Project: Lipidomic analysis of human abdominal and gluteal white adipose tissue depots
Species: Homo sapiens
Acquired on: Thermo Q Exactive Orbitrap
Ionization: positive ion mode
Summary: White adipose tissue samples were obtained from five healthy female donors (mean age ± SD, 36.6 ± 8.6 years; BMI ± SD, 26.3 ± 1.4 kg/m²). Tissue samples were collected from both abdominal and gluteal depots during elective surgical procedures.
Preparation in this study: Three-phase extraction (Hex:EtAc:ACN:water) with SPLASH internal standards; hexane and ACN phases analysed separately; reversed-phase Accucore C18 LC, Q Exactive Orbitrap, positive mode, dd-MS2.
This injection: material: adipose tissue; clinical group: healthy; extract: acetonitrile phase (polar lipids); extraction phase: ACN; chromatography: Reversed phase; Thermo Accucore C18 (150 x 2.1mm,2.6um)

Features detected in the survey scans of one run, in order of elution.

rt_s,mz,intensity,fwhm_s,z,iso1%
142,529.3838,2.4e5,11,-,-
142,505.8568,5.1e4,40,-,-
142,436.2579,4.1e4,46,-,-
144,764.5173,4.1e5,11,-,-
144,485.3587,2.8e5,11,-,-
144,776.5751,2.7e5,11,1,48
144,507.3707,2.3e5,16,-,-
144,410.3486,1.2e5,19,-,-
144,325.2744,8.7e4,67,-,-
144,394.3308,7.1e4,19,-,-
144,602.9315,4.2e4,19,-,-
147,732.5488,4.4e5,11,1,46
147,463.3440,2.5e5,11,-,-
147,287.2224,1.3e5,11,-,-
147,400.3430,6.8e4,35,-,-
147,624.4430,4.8e4,27,-,-
150,720.4911,3.0e5,11,-,-
150,282.2798,1.2e5,13,-,-
150,542.3234,1.1e5,16,-,-
150,293.2482,1.0e5,24,-,-
150,864.6277,8.0e4,19,-,-
150,271.1909,4.5e4,13,-,-
150,254.1395,3.4e4,19,-,-
152,412.3796,3.1e5,11,-,-
152,820.6014,1.5e5,21,-,-
152,443.2920,1.1e5,19,-,-
152,486.3802,1.1e5,16,-,-
152,580.4169,7.6e4,80,-,-
155,397.2960,2.7e5,11,-,-
155,329.2805,2.7e5,11,-,-
155,442.3538,1.8e5,13,-,-
155,339.2901,1.7e5,21,-,-
155,419.3173,1.6e5,11,-,-
155,353.2685,1.5e5,21,-,-
155,536.3908,8.9e4,75,2,76
155,376.3260,4.2e4,51,-,-
158,735.4208,4.8e5,11,-,-
158,482.3256,4.7e5,13,-,-
158,336.3114,3.9e5,19,1,22
158,478.2942,3.7e5,11,-,-
158,776.5749,3.7e5,11,-,-
158,374.3446,3.4e5,8,-,-
158,319.2850,3.2e5,19,1,17
158,438.3226,3.0e5,11,-,-
158,283.2638,1.8e5,80,-,-
158,758.4969,1.8e5,11,-,-
158,514.3774,1.4e5,75,2,45
158,307.1907,1.0e5,13,-,-
158,513.8904,4.5e4,13,-,-
158,395.7906,4.4e4,56,-,-
158,396.3682,4.4e4,78,-,-
160,732.5487,5.0e5,11,-,-
160,375.2514,3.2e5,13,-,-
160,334.3113,2.9e5,8,-,-
160,384.3116,1.5e5,19,-,-
160,604.4436,5.9e4,11,-,-
160,431.8589,4.5e4,80,-,-
160,656.5837,4.1e4,16,-,-
163,331.2250,1.5e5,11,-,-
163,492.3652,1.4e5,21,2,53
163,326.2696,9.1e4,11,-,-
163,613.4269,7.8e4,13,-,-
163,560.4171,7.7e4,16,-,-
166,470.3517,2.0e5,19,2,54
166,483.4533,1.8e5,13,-,-
166,762.4550,1.7e5,24,-,-
166,311.2951,1.3e5,16,-,-
166,400.3795,1.3e5,11,-,-
166,511.3049,1.3e5,19,-,-
166,341.3058,1.2e5,56,-,-
166,450.3223,1.0e5,16,-,-
166,320.3165,5.6e4,11,-,-
166,315.2731,3.8e4,24,-,-
168,253.1804,2.1e5,19,-,-
168,878.6424,9.3e4,11,-,-
168,628.5526,8.6e4,126,-,-
168,544.3865,8.2e4,16,-,-
171,834.6166,1.9e5,16,1,54
171,546.3571,1.9e5,13,-,-
171,426.3252,1.8e5,13,2,56
171,472.3646,8.0e4,19,-,-
171,270.2798,7.6e4,69,-,-
171,641.3975,5.6e4,80,-,-
171,672.5267,5.2e4,16,-,-
174,532.3530,1.9e5,8,-,-
174,488.3261,1.3e5,11,-,-
174,497.4252,7.9e4,37,-,-
174,541.4515,6.3e4,11,-,-
174,453.8623,3.9e4,24,-,-
176,408.2308,4.4e5,11,-,-
176,790.5903,4.3e5,13,1,43
176,804.5023,3.2e5,16,-,-
176,404.3896,2.9e5,8,-,-
176,424.8979,1.8e5,128,-,-
176,407.3374,1.8e5,11,-,-
176,363.1726,1.3e5,13,-,-
176,429.3200,1.2e5,19,-,-
176,453.3993,6.7e4,48,-,-
176,358.8547,6.6e4,78,-,-
176,491.1132,6.0e4,102,-,-
